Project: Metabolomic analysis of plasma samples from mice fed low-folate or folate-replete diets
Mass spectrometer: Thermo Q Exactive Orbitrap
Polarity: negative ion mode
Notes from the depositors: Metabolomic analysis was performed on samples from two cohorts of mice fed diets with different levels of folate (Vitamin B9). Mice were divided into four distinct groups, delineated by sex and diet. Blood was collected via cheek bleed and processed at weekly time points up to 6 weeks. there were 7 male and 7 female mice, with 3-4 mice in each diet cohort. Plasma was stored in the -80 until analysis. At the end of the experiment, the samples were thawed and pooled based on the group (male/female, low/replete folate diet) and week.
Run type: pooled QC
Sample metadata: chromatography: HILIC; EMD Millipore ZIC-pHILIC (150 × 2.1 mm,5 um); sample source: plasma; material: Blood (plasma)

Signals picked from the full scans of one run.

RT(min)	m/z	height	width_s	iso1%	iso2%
11.82	251.987	1.2e5	13	-	-
11.84	190.036	3.6e4	10	-	-
11.86	146.046	1.2e5	11	-	-
11.86	246.992	7.6e4	12	-	-
11.86	888.573	5.0e4	51	-	-
11.90	256.896	5.3e4	61	-	-
11.90	93.002	4.0e4	356	-	-
11.90	156.956	3.7e4	36	-	-
11.92	186.000	3.6e4	12	-	-
11.92	140.966	3.6e4	40	-	-
11.94	232.925	2.9e5	51	-	-
11.94	298.914	6.9e4	48	-	-
11.94	194.941	6.6e4	43	-	-
11.94	360.870	4.8e4	61	-	-
11.94	236.922	4.4e4	41	-	-
11.96	151.040	2.0e5	23	10	-
11.96	224.916	7.8e4	64	-	-
11.96	116.960	3.9e4	77	-	-
11.98	205.036	3.5e5	12	8	-
11.98	136.008	1.2e5	13	-	-
11.98	200.969	8.6e4	13	-	-
11.98	79.957	6.7e4	15	-	-
11.98	187.025	4.7e4	11	-	-
11.98	293.892	3.7e4	50	-	-
11.98	259.921	3.6e4	30	-	-
12.00	221.952	1.0e5	12	-	-
12.00	162.961	9.0e4	36	-	-
12.00	156.944	6.3e4	43	-	-
12.00	112.937	6.1e4	13	-	-
12.00	406.904	5.3e4	27	-	-
12.00	257.925	4.9e4	59	-	-
12.00	265.149	3.7e4	74	-	-
12.02	80.965	2.2e5	23	-	-
12.02	205.973	9.9e4	13	-	-
12.02	174.955	8.7e4	44	-	-
12.02	155.947	6.6e4	46	-	-
12.04	313.005	1.8e5	18	-	-
12.04	173.958	1.3e5	44	-	-
12.04	208.935	1.2e5	61	-	-
12.04	168.982	1.2e5	11	-	-
12.04	166.976	7.6e4	10	-	-
12.04	236.024	7.2e4	11	-	-
12.04	335.903	5.1e4	38	-	-
12.04	661.120	5.1e4	11	-	-
12.04	396.867	4.4e4	43	-	-
12.04	358.881	3.7e4	29	-	-
12.06	305.070	2.3e5	11	22	-
12.06	292.892	1.6e5	54	-	-
12.06	336.899	1.5e5	51	-	-
12.06	639.138	1.3e5	11	18	-
12.06	614.152	1.1e5	11	24	37
12.06	122.968	7.5e4	50	-	-
12.06	206.047	5.0e4	44	-	-
12.06	312.009	4.4e4	17	-	-
12.06	677.096	4.2e4	8	-	-
12.06	328.926	3.9e4	37	-	-
12.08	308.073	1.6e5	11	24	-
12.08	633.131	1.2e5	12	30	-
12.08	390.982	8.4e4	17	-	-
12.08	276.932	7.2e4	49	-	-
12.08	228.933	5.7e4	33	-	-
12.08	655.112	5.5e4	11	-	-
12.08	180.959	4.4e4	35	-	-
12.08	145.099	4.3e4	17	-	-
12.10	96.978	1.5e5	77	-	-
12.10	210.932	5.8e4	59	-	-
12.10	220.937	4.9e4	54	-	-
12.10	204.914	4.2e4	37	-	-
12.12	189.041	3.7e4	25	-	-
12.14	258.922	1.8e5	54	-	-
12.14	262.954	1.3e5	8	-	-
12.14	134.974	5.4e4	37	-	-
12.14	197.959	5.0e4	64	-	-
12.16	340.932	1.9e5	10	14	8
12.16	209.977	8.9e4	8	-	-
12.16	280.904	5.0e4	33	-	-
12.16	138.988	3.5e4	12	-	-
12.16	150.963	3.5e4	6	-	-
12.18	210.973	3.2e5	10	-	-
12.18	366.928	1.8e5	10	18	10
12.18	198.955	1.7e5	64	-	-
12.18	287.954	1.7e5	10	-	-
12.18	270.940	1.5e5	10	-	-
12.18	554.126	8.0e4	12	-	-
12.18	289.950	7.9e4	10	-	-
12.18	348.918	6.8e4	10	-	-
12.18	188.940	4.8e4	36	-	-
12.18	140.979	4.5e4	42	-	-
12.18	290.947	3.8e4	8	-	-
12.18	269.943	3.7e4	12	-	-
12.20	365.932	4.7e4	8	-	-
12.20	444.906	4.3e4	8	-	-
12.22	247.058	6.3e4	6	-	-
12.22	373.040	5.8e4	7	-	-
12.22	229.047	4.3e4	5	-	-
12.24	348.904	3.1e5	5	-	-
12.24	270.926	2.3e5	5	-	-
12.24	216.919	1.4e5	5	-	-
12.24	236.912	6.5e4	5	-	-
12.24	238.902	5.9e4	6	-	-
12.24	229.003	4.6e4	9	-	-
12.24	224.907	3.5e4	5	-	-
12.26	330.893	1.7e5	6	-	-
12.26	238.892	1.6e5	6	-	-
12.26	158.935	1.5e5	6	-	-
12.26	253.915	1.5e5	8	-	-
12.26	254.912	1.4e5	8	-	-
12.26	449.025	1.2e5	5	-	-
12.26	356.889	9.1e4	5	-	-
12.26	336.870	7.9e4	7	-	-
12.26	374.900	5.0e4	5	-	-
12.26	200.987	4.4e4	9	-	-
12.26	221.183	3.8e4	23	-	-
12.26	217.948	3.8e4	6	-	-
12.26	296.923	3.7e4	4	-	-
12.28	218.945	1.3e5	7	-	-
12.28	216.898	8.5e4	14	-	-
12.28	427.998	6.2e4	14	-	-
12.28	458.804	5.8e4	12	-	-
12.28	592.733	4.2e4	9	-	-
12.28	232.875	3.8e4	13	-	-
12.28	320.884	3.8e4	7	-	-
12.30	456.809	3.2e5	12	-	-
12.30	132.868	2.5e5	17	-	-
12.30	175.937	1.1e5	9	-	-
12.30	472.783	9.8e4	12	-	-
12.30	217.909	7.8e4	11	-	-
12.30	547.947	5.0e4	13	-	-
12.30	84.009	4.1e4	32	-	-
12.30	414.838	3.9e4	12	-	-
12.32	194.919	1.6e5	11	-	-
12.32	134.865	1.5e5	18	-	-
12.32	338.855	1.4e5	12	-	-
12.32	294.887	1.1e5	15	-	-
12.32	276.877	1.1e5	9	-	-
12.32	96.934	1.0e5	9	-	-
12.32	576.760	8.2e4	13	-	-
12.32	156.927	6.7e4	9	-	-
12.32	256.891	4.0e4	7	-	-
12.32	178.913	3.6e4	7	-	-
12.32	113.061	3.6e4	88	-	-
12.32	374.844	3.5e4	6	-	-
12.32	166.041	3.5e4	15	-	-
12.34	218.906	3.0e5	14	-	-
12.34	254.895	2.8e5	9	-	-
12.34	292.896	1.5e5	8	-	-
12.34	352.834	1.4e5	13	-	-
12.34	176.934	1.2e5	12	-	-
12.34	254.904	1.1e5	13	-	-
12.34	434.827	8.7e4	11	-	-
12.34	238.880	8.5e4	14	-	-
12.34	315.866	8.5e4	11	-	-
12.34	280.891	7.7e4	7	-	-
12.34	136.863	7.5e4	12	-	-
12.34	198.928	5.3e4	9	-	-
12.34	185.893	4.0e4	9	-	-
12.34	237.884	4.0e4	8	-	-
12.36	195.927	4.2e5	11	-	-
12.36	176.917	3.9e5	11	-	-
12.36	97.960	3.3e5	11	-	-
12.36	232.884	2.8e5	13	-	-
12.36	125.900	2.4e5	15	-	-
12.36	314.878	2.1e5	11	-	-
12.36	406.016	1.5e5	11	-	-
12.36	114.936	1.2e5	69	-	-
12.36	79.957	9.0e4	11	-	-
12.36	136.940	9.0e4	18	-	-
12.36	396.826	8.5e4	8	-	-
12.36	134.916	7.6e4	20	-	-
12.36	198.920	5.6e4	7	-	-
12.36	414.821	5.3e4	8	-	-
12.36	358.869	4.7e4	11	-	-
12.36	374.855	4.1e4	13	-	-
12.36	259.840	4.0e4	8	-	-
12.36	144.046	3.8e4	23	-	-
12.36	141.092	3.7e4	47	-	-
12.38	330.843	2.1e5	12	-	-
12.38	308.049	1.9e5	18	-	-
12.38	218.914	6.8e4	14	-	-
12.38	554.765	5.8e4	11	-	-
12.38	185.155	5.8e4	26	-	-
12.38	278.912	5.3e4	15	-	-
12.38	330.852	5.1e4	11	-	-
12.40	143.108	3.5e5	147	-	-
12.40	138.971	2.8e5	12	-	-
12.40	434.814	2.6e5	11	13	22
12.40	316.862	1.3e5	11	-	-
12.40	196.867	1.2e5	197	-	-
12.40	450.791	9.0e4	13	-	-
12.40	412.843	5.3e4	9	-	-
12.40	152.918	5.2e4	18	-	-
12.40	127.040	3.9e4	8	-	-
12.43	288.988	3.7e5	7	8	-
12.43	391.033	3.3e5	7	-	-
12.43	296.974	1.4e5	7	-	-
12.43	312.934	1.1e5	11	-	-
12.43	390.037	1.0e5	5	-	-
12.43	871.596	3.7e4	19	-	-
12.45	80.965	2.2e5	95	-	-
12.45	408.925	1.1e5	6	-	-
12.45	310.957	8.2e4	12	-	-
12.45	191.037	7.4e4	12	-	-
12.45	260.874	4.9e4	20	-	-
12.45	279.953	4.3e4	12	-	-
12.45	120.938	4.3e4	20	-	-
12.45	374.900	3.6e4	13	-	-
12.47	126.989	1.6e5	14	-	-
12.47	154.999	9.4e4	14	-	-
12.47	158.935	9.0e4	27	-	-
12.47	232.998	6.1e4	9	-	-
12.47	502.984	5.2e4	5	-	-
12.47	169.000	4.7e4	13	-	-
12.47	358.841	3.9e4	5	-	-
12.47	232.989	3.5e4	12	-	-
12.47	280.237	3.5e4	43	-	-
12.49	212.990	4.2e5	12	13	23
12.49	310.970	4.1e5	8	-	-
12.49	450.949	4.0e5	7	29	-
12.49	147.030	3.4e5	18	-	-
12.49	449.953	1.3e5	6	-	-
12.49	332.951	1.2e5	11	-	-
12.49	217.017	1.2e5	15	-	-
12.49	332.940	9.6e4	7	-	-
12.49	206.946	8.2e4	9	-	-
12.49	432.939	7.7e4	7	-	-
12.49	430.919	6.3e4	6	-	-
12.49	250.987	5.5e4	12	-	-
12.49	130.999	4.2e4	15	-	-
12.49	354.922	3.6e4	9	-	-
12.51	231.000	3.3e5	12	-	-
12.51	189.125	1.6e5	16	-	-
12.51	405.030	1.3e5	7	-	-
12.51	78.959	1.2e5	9	-	-
12.51	405.017	5.3e4	12	-	-
12.51	169.012	3.9e4	13	-	-
12.51	175.014	3.9e4	12	-	-
12.51	145.051	3.7e4	21	-	-
12.51	199.098	3.5e4	48	-	-
12.53	121.030	3.3e5	58	-	-
12.53	213.002	2.1e5	14	-	-
12.53	190.949	1.8e5	8	-	-
12.53	191.032	1.8e5	15	-	-
12.53	252.982	8.9e4	16	-	-
12.53	197.958	4.7e4	61	-	-
12.53	141.067	4.2e4	27	-	-
12.53	348.926	3.8e4	9	-	-
12.53	354.933	3.7e4	9	-	-
12.53	228.976	3.7e4	17	-	-
12.55	143.108	3.2e5	106	-	-
12.55	234.984	1.4e5	11	-	-
12.55	216.919	7.4e4	21	-	-
12.55	190.990	7.0e4	16	-	-
12.55	92.022	5.9e4	26	-	-
12.55	332.961	5.4e4	9	-	-
12.55	246.978	4.2e4	12	-	-
12.55	93.019	3.6e4	41	-	-
12.57	310.979	6.5e4	9	-	-
12.59	157.015	1.4e5	9	-	-
12.59	78.959	1.2e5	11	-	-
12.59	264.953	5.4e4	50	-	-
12.59	191.043	4.7e4	18	-	-
12.59	273.014	3.8e4	14	-	-
12.61	154.948	3.8e5	7	-	-
12.61	205.036	2.1e5	11	-	-
12.63	125.900	2.1e5	36	-	-
12.63	285.155	8.1e4	15	-	-
12.63	251.033	5.4e4	15	-	-
12.63	251.042	5.0e4	19	-	-
12.63	338.888	3.7e4	41	-	-
12.65	224.907	3.9e4	20	-	-
12.65	125.025	3.9e4	19	-	-
12.65	99.045	3.8e4	44	-	-
12.67	238.902	4.9e4	24	-	-
12.69	305.049	1.2e5	15	-	-
12.69	357.084	5.6e4	10	-	-
12.69	236.912	4.6e4	22	-	-
12.71	216.982	1.3e5	13	-	-
12.73	210.932	4.1e4	24	-	-
12.75	76.970	4.6e5	104	-	-
12.75	96.978	1.3e5	28	-	-
12.77	139.007	1.4e5	34	-	-
12.79	336.899	1.5e5	48	-	-
12.81	96.970	4.5e5	16	-	-
12.81	121.030	2.7e5	11	-	-
12.81	174.947	1.7e5	49	-	-
12.81	96.978	1.5e5	39	-	-
12.81	158.945	5.2e4	53	-	-
12.81	286.913	4.1e4	23	-	-
12.83	208.935	9.7e4	29	-	-
12.83	234.914	8.2e4	32	-	-
12.83	335.903	4.3e4	51	-	-
12.83	259.921	4.2e4	52	-	-
12.87	87.009	1.5e5	18	-	-
12.87	159.114	1.1e5	18	-	-
12.87	257.925	6.0e4	64	-	-
12.87	116.929	4.0e4	55	-	-
12.87	306.077	3.8e4	65	-	-
12.89	194.906	6.2e4	32	-	-
12.93	170.997	1.5e5	32	-	-
12.93	154.063	6.5e4	41	-	-
12.93	118.952	4.1e4	60	-	-
12.93	239.017	4.0e4	63	-	-
12.95	310.903	1.1e5	31	-	-
12.95	252.925	5.2e4	40	-	-
12.97	96.970	4.0e5	72	-	-
12.97	292.892	1.8e5	33	-	-
12.99	232.925	4.4e5	34	-	-
12.99	237.125	3.6e5	312	14	-
12.99	173.958	1.9e5	36	-	-
12.99	155.947	9.8e4	37	-	-
12.99	308.058	4.2e4	66	-	-
13.01	76.970	4.5e5	33	-	-
13.01	174.955	1.3e5	35	-	-
13.01	233.925	7.2e4	29	-	-
13.01	234.922	4.5e4	36	-	-
13.03	396.866	4.2e4	43	-	-
13.03	236.922	3.8e4	32	-	-
13.05	121.030	2.5e5	11	-	-
13.05	406.904	8.8e4	44	-	-
13.05	337.899	3.9e4	53	-	-
13.05	370.870	3.7e4	28	-	-
13.09	188.940	6.8e4	52	-	-
13.09	258.992	4.4e4	15	-	-
13.11	294.180	6.8e4	311	-	-
13.11	156.956	4.5e4	39	-	-
13.13	162.961	1.5e5	51	-	-
13.13	156.944	8.8e4	46	-	-
13.13	358.881	6.8e4	38	-	-
13.13	224.916	5.3e4	45	-	-
13.13	222.916	4.8e4	41	-	-
13.15	123.902	3.0e5	10	-	-
13.15	196.929	6.1e4	47	-	-
13.17	280.904	6.5e4	53	-	-
13.19	204.914	6.7e4	50	-	-
13.21	194.940	9.2e4	50	-	-
13.21	78.959	8.0e4	9	-	-
13.21	134.974	7.9e4	45	-	-
13.21	221.155	4.6e4	319	-	-
13.21	380.863	3.7e4	32	-	-
13.23	125.900	5.5e4	6	-	-
13.25	140.979	6.7e4	56	-	-
13.25	206.950	4.6e4	46	-	-
13.25	244.906	3.8e4	39	-	-
13.27	228.932	9.1e4	40	-	-
13.27	320.897	5.9e4	39	-	-
13.29	298.914	9.4e4	57	-	-
13.29	180.959	5.7e4	44	-	-
13.29	140.966	3.8e4	45	-	-
13.35	314.887	4.4e4	53	-	-
13.40	389.038	6.4e4	12	-	-
13.42	386.035	1.7e5	12	12	-
13.42	238.871	4.9e4	15	-	-
13.42	237.872	3.6e4	18	-	-
13.44	240.871	6.9e4	13	-	-
13.44	234.873	3.8e4	11	-	-
13.46	78.959	5.7e4	8	-	-
13.48	243.082	4.5e4	32	-	-
13.48	235.122	3.7e4	46	-	-
13.50	115.077	2.1e5	27	-	-
13.52	162.894	3.6e4	22	-	-
13.54	334.143	4.0e4	28	-	-
13.56	219.067	5.6e4	25	-	-
13.56	251.063	4.5e4	28	-	-
13.56	229.081	4.0e4	28	-	-
13.58	265.058	1.7e5	25	7	-
13.58	269.074	4.5e4	27	-	-
13.60	353.179	7.6e4	17	-	-
13.62	331.185	6.2e4	18	27	17
13.64	185.091	2.5e5	25	9	-
13.64	419.151	5.0e4	21	-	-
13.66	181.060	6.5e4	22	-	-
13.68	121.030	2.7e5	35	-	-
13.68	153.113	2.1e5	22	-	-
13.68	96.009	6.0e4	54	-	-
13.68	141.067	3.9e4	44	-	-
13.72	203.089	1.0e5	32	-	-
13.72	291.056	9.1e4	29	-	-
13.74	115.077	2.1e5	7	-	-
13.76	313.187	3.4e5	30	14	-
13.76	121.030	2.8e5	18	-	-
13.76	319.064	1.3e5	27	12	-
13.76	287.040	5.1e4	30	-	-
13.78	78.959	6.3e4	73	-	-
13.78	307.030	3.5e4	24	-	-
13.80	321.201	5.4e4	27	-	-
13.86	188.940	5.6e4	21	-	-
13.88	180.959	4.4e4	23	-	-
13.90	125.900	4.6e4	11	-	-
13.90	358.881	4.4e4	17	-	-
13.92	293.177	3.3e5	315	-	-
13.92	95.980	1.8e5	134	-	-
13.92	204.914	5.0e4	19	-	-
13.96	115.077	2.1e5	12	-	-
13.98	125.900	3.7e4	10	-	-
14.00	341.193	1.7e5	14	14	-
14.04	315.046	3.8e4	33	-	-
14.06	173.097	4.6e4	13	-	-
14.08	138.094	2.7e5	7	-	-
14.08	121.030	2.6e5	7	-	-
14.08	235.079	2.2e5	31	-	-
